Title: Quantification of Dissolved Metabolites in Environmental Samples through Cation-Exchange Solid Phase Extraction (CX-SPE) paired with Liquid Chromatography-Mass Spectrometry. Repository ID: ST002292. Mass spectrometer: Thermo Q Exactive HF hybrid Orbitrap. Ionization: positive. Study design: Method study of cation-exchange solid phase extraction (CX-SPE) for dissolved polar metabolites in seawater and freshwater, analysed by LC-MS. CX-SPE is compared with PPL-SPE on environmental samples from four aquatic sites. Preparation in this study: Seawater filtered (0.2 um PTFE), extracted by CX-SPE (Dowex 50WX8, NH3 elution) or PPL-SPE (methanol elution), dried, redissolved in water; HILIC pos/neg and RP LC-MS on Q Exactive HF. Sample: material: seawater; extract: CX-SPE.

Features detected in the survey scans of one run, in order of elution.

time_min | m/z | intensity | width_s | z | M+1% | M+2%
7.38 | 461.139 | 9.7e4 | 28 | - | - | -
7.38 | 550.709 | 6.9e4 | 19 | 1 | 31 | -
7.38 | 350.119 | 5.9e4 | 14 | - | - | -
7.38 | 233.089 | 4.7e4 | 8 | - | - | -
7.38 | 505.121 | 4.7e4 | 38 | - | - | -
7.38 | 126.086 | 3.6e4 | 11 | - | - | -
7.38 | 314.018 | 2.3e4 | 15 | - | - | -
7.38 | 288.144 | 2.3e4 | 6 | - | - | -
7.39 | 128.071 | 8.3e4 | 24 | - | - | -
7.39 | 281.150 | 4.3e4 | 93 | - | - | -
7.39 | 168.063 | 3.4e4 | 26 | - | - | -
7.39 | 148.112 | 2.6e4 | 39 | - | - | -
7.39 | 227.222 | 2.5e4 | 10 | - | - | -
7.39 | 225.123 | 2.1e4 | 9 | - | - | -
7.39 | 200.103 | 2.0e4 | 9 | - | - | -
7.39 | 298.176 | 1.9e4 | 7 | - | - | -
7.41 | 257.151 | 8.2e4 | 102 | - | - | -
7.41 | 116.052 | 6.4e4 | 10 | - | - | -
7.41 | 134.103 | 4.2e4 | 13 | - | - | -
7.41 | 659.288 | 2.4e4 | 8 | - | - | -
7.41 | 68.050 | 2.1e4 | 42 | - | - | -
7.41 | 250.942 | 1.9e4 | 10 | - | - | -
7.41 | 162.113 | 1.8e4 | 7 | - | - | -
7.42 | 474.145 | 7.3e4 | 36 | 2 | 47 | -
7.42 | 579.688 | 5.4e4 | 16 | - | - | -
7.42 | 299.160 | 4.4e4 | 53 | - | - | -
7.42 | 142.080 | 4.2e4 | 26 | - | - | -
7.42 | 171.085 | 3.2e4 | 46 | - | - | -
7.42 | 551.211 | 3.2e4 | 36 | - | - | -
7.42 | 224.100 | 2.6e4 | 11 | - | - | -
7.42 | 167.082 | 2.5e4 | 79 | - | - | -
7.42 | 163.087 | 2.5e4 | 38 | - | - | -
7.42 | 261.160 | 2.4e4 | 11 | - | - | -
7.42 | 466.991 | 2.0e4 | 11 | - | - | -
7.42 | 331.202 | 1.9e4 | 8 | - | - | -
7.44 | 174.113 | 2.9e4 | 28 | - | - | -
7.44 | 189.066 | 2.2e4 | 11 | - | - | -
7.44 | 229.199 | 2.2e4 | 10 | - | - | -
7.45 | 105.045 | 9.8e4 | 9 | - | - | -
7.45 | 445.667 | 6.7e4 | 39 | - | - | -
7.47 | 144.928 | 2.5e4 | 44 | - | - | -
7.47 | 456.157 | 2.2e4 | 17 | - | - | -
7.47 | 160.080 | 1.7e4 | 12 | - | - | -
7.48 | 152.071 | 7.0e4 | 22 | - | - | -
7.48 | 150.091 | 3.0e4 | 15 | - | - | -
7.48 | 170.166 | 2.3e4 | 10 | - | - | -
7.48 | 233.915 | 2.1e4 | 25 | - | - | -
7.50 | 112.040 | 3.3e4 | 27 | - | - | -
7.51 | 216.067 | 3.0e4 | 33 | - | - | -
7.51 | 616.264 | 2.6e4 | 13 | - | - | -
7.51 | 108.056 | 1.8e4 | 6 | - | - | -
7.53 | 109.040 | 6.6e4 | 14 | - | - | -
7.53 | 211.294 | 4.2e4 | 34 | - | - | -
7.53 | 504.124 | 3.7e4 | 24 | - | - | -
7.53 | 245.079 | 3.2e4 | 45 | - | - | -
7.53 | 279.159 | 2.8e4 | 84 | - | - | -
7.53 | 107.071 | 2.7e4 | 73 | - | - | -
7.53 | 93.034 | 2.6e4 | 7 | - | - | -
7.53 | 121.076 | 2.4e4 | 8 | - | - | -
7.53 | 108.081 | 2.1e4 | 9 | - | - | -
7.55 | 140.034 | 9.5e4 | 18 | - | - | -
7.55 | 180.379 | 6.1e4 | 8 | - | - | -
7.55 | 403.234 | 2.9e4 | 12 | - | - | -
7.55 | 141.114 | 2.8e4 | 105 | - | - | -
7.55 | 115.051 | 2.6e4 | 31 | - | - | -
7.55 | 84.045 | 2.5e4 | 63 | - | - | -
7.55 | 67.030 | 2.3e4 | 41 | - | - | -
7.56 | 613.246 | 7.4e4 | 62 | - | - | -
7.56 | 467.147 | 5.5e4 | 43 | - | - | -
7.56 | 154.072 | 5.0e4 | 10 | - | - | -
7.56 | 85.040 | 4.6e4 | 23 | - | - | -
7.56 | 104.969 | 4.6e4 | 7 | - | - | -
7.56 | 209.154 | 4.4e4 | 36 | - | - | -
7.56 | 524.216 | 4.4e4 | 33 | - | - | -
7.56 | 202.993 | 4.4e4 | 17 | - | - | -
7.56 | 145.986 | 3.5e4 | 52 | - | - | -
7.56 | 158.081 | 3.2e4 | 136 | - | - | -
7.56 | 658.251 | 3.0e4 | 11 | - | - | -
7.56 | 521.217 | 2.7e4 | 12 | - | - | -
7.56 | 422.203 | 2.5e4 | 74 | - | - | -
7.56 | 101.108 | 2.2e4 | 9 | - | - | -
7.56 | 315.301 | 2.2e4 | 9 | - | - | -
7.56 | 369.102 | 2.1e4 | 15 | - | - | -
7.58 | 489.046 | 9.0e4 | 15 | - | - | -
7.58 | 150.965 | 5.5e4 | 15 | - | - | -
7.58 | 657.255 | 3.9e4 | 8 | - | - | -
7.58 | 180.833 | 3.7e4 | 13 | - | - | -
7.58 | 453.190 | 3.5e4 | 20 | - | - | -
7.58 | 399.347 | 3.4e4 | 5 | - | - | -
7.58 | 123.081 | 2.8e4 | 93 | - | - | -
7.58 | 238.061 | 2.6e4 | 7 | - | - | -
7.58 | 272.152 | 1.6e4 | 5 | - | - | -
7.59 | 100.937 | 1.2e5 | 15 | - | - | -
7.59 | 127.050 | 1.0e5 | 16 | - | - | -
7.59 | 188.128 | 3.1e4 | 9 | - | - | -
7.59 | 98.097 | 2.7e4 | 20 | - | - | -
7.61 | 141.066 | 1.1e5 | 29 | - | - | -
7.61 | 315.158 | 5.5e4 | 25 | - | - | -
7.61 | 135.011 | 4.4e4 | 14 | - | - | -
7.61 | 106.948 | 4.0e4 | 14 | - | - | -
7.61 | 543.657 | 3.9e4 | 18 | - | - | -
7.61 | 532.440 | 3.5e4 | 35 | - | - | -
7.61 | 135.055 | 3.4e4 | 15 | - | - | -
7.61 | 407.050 | 3.0e4 | 7 | - | - | -
7.61 | 275.104 | 3.0e4 | 31 | - | - | -
7.62 | 115.948 | 1.1e5 | 16 | - | - | -
7.62 | 163.001 | 5.2e4 | 17 | - | - | -
7.62 | 227.223 | 5.0e4 | 15 | - | - | -
7.62 | 329.280 | 4.6e4 | 20 | - | - | -
7.62 | 169.097 | 2.6e4 | 58 | - | - | -
7.64 | 181.647 | 7.6e4 | 7 | - | - | -
7.64 | 136.994 | 6.0e4 | 15 | - | - | -
7.64 | 90.917 | 4.2e4 | 17 | - | - | -
7.64 | 382.201 | 3.9e4 | 87 | - | - | -
7.64 | 215.103 | 3.9e4 | 80 | - | - | -
7.64 | 410.184 | 3.6e4 | 73 | - | - | -
7.64 | 139.988 | 3.4e4 | 100 | - | - | -
7.64 | 136.019 | 3.3e4 | 15 | - | - | -
7.64 | 102.067 | 2.8e4 | 5 | - | - | -
7.64 | 134.071 | 2.4e4 | 33 | - | - | -
7.65 | 439.211 | 5.0e4 | 37 | - | - | -
7.65 | 96.058 | 4.0e4 | 26 | - | - | -
7.65 | 189.113 | 3.2e4 | 46 | - | - | -
7.65 | 176.092 | 2.1e4 | 5 | - | - | -
7.67 | 412.390 | 8.2e4 | 7 | - | - | -
7.67 | 232.062 | 5.5e4 | 88 | - | - | -
7.67 | 136.097 | 4.2e4 | 16 | - | - | -
7.67 | 626.038 | 4.0e4 | 9 | - | - | -
7.67 | 391.190 | 3.5e4 | 51 | - | - | -
7.67 | 564.259 | 2.9e4 | 27 | - | - | -
7.67 | 182.093 | 2.6e4 | 12 | - | - | -
7.67 | 298.176 | 2.2e4 | 10 | - | - | -
7.67 | 318.301 | 2.1e4 | 10 | - | - | -
7.68 | 259.997 | 6.0e4 | 9 | - | - | -
7.68 | 113.060 | 3.5e4 | 30 | - | - | -
7.68 | 535.602 | 3.3e4 | 9 | - | - | -
7.68 | 431.061 | 2.9e4 | 11 | - | - | -
7.68 | 186.222 | 2.9e4 | 51 | - | - | -
7.68 | 648.700 | 2.6e4 | 10 | - | - | -
7.68 | 126.086 | 2.5e4 | 27 | - | - | -
7.68 | 318.170 | 2.3e4 | 7 | - | - | -
7.70 | 641.146 | 1.2e5 | 14 | - | - | -
7.70 | 212.901 | 3.8e4 | 81 | - | - | -
7.70 | 224.092 | 3.1e4 | 22 | - | - | -
7.72 | 615.262 | 8.5e4 | 69 | - | - | -
7.72 | 543.156 | 8.0e4 | 16 | - | - | -
7.72 | 385.197 | 4.2e4 | 108 | - | - | -
7.72 | 155.082 | 2.4e4 | 7 | - | - | -
7.72 | 94.053 | 2.3e4 | 7 | - | - | -
7.73 | 421.200 | 9.0e4 | 112 | - | - | -
7.73 | 437.612 | 5.8e4 | 17 | - | - | -
7.73 | 175.072 | 4.6e4 | 14 | - | - | -
7.73 | 414.951 | 3.5e4 | 7 | - | - | -
7.73 | 95.050 | 3.1e4 | 138 | - | - | -
7.73 | 641.647 | 3.0e4 | 7 | - | - | -
7.73 | 108.056 | 2.6e4 | 12 | - | - | -
7.73 | 837.125 | 2.5e4 | 6 | - | - | -
7.73 | 134.096 | 2.0e4 | 7 | - | - | -
7.73 | 111.081 | 1.9e4 | 8 | - | - | -
7.75 | 62.073 | 7.7e4 | 17 | - | - | -
7.75 | 183.157 | 4.6e4 | 13 | - | - | -
7.75 | 642.148 | 4.6e4 | 15 | - | - | -
7.75 | 245.113 | 3.2e4 | 5 | - | - | -
7.75 | 90.056 | 2.6e4 | 38 | - | - | -
7.76 | 544.155 | 3.2e4 | 14 | - | - | -
7.76 | 86.036 | 2.2e4 | 6 | - | - | -
7.78 | 181.150 | 4.3e4 | 16 | - | - | -
7.78 | 179.064 | 1.8e4 | 8 | - | - | -
7.79 | 168.066 | 3.0e4 | 21 | - | - | -
7.79 | 572.135 | 2.6e4 | 11 | - | - | -
7.79 | 137.107 | 2.3e4 | 5 | - | - | -
7.79 | 172.097 | 2.1e4 | 5 | - | - | -
7.79 | 76.076 | 2.0e4 | 19 | - | - | -
7.79 | 98.091 | 1.8e4 | 9 | - | - | -
7.79 | 115.123 | 1.6e4 | 8 | - | - | -
7.81 | 160.108 | 2.8e4 | 17 | - | - | -
7.81 | 275.278 | 2.7e4 | 17 | - | - | -
7.81 | 131.163 | 2.4e4 | 21 | - | - | -
7.81 | 158.118 | 2.3e4 | 9 | - | - | -
7.81 | 189.020 | 2.1e4 | 15 | - | - | -
7.81 | 170.100 | 2.1e4 | 39 | - | - | -
7.81 | 139.098 | 1.9e4 | 9 | - | - | -
7.82 | 119.084 | 6.3e4 | 15 | - | - | -
7.82 | 250.107 | 2.1e4 | 20 | - | - | -
7.82 | 269.035 | 2.1e4 | 9 | - | - | -
7.82 | 222.113 | 2.1e4 | 17 | - | - | -
7.82 | 91.042 | 2.1e4 | 56 | - | - | -
7.82 | 102.067 | 2.0e4 | 16 | - | - | -
7.82 | 149.060 | 2.0e4 | 6 | - | - | -
7.82 | 150.113 | 1.7e4 | 8 | - | - | -
7.82 | 150.092 | 1.7e4 | 9 | - | - | -
7.84 | 578.275 | 1.2e5 | 138 | - | - | -
7.84 | 394.234 | 2.8e4 | 12 | - | - | -
7.84 | 110.080 | 2.8e4 | 40 | - | - | -
7.84 | 659.288 | 2.6e4 | 23 | - | - | -
7.84 | 614.248 | 2.3e4 | 7 | - | - | -
7.84 | 312.144 | 2.2e4 | 7 | - | - | -
7.84 | 188.128 | 2.1e4 | 21 | - | - | -
7.84 | 403.234 | 2.1e4 | 14 | - | - | -
7.84 | 135.044 | 2.0e4 | 12 | - | - | -
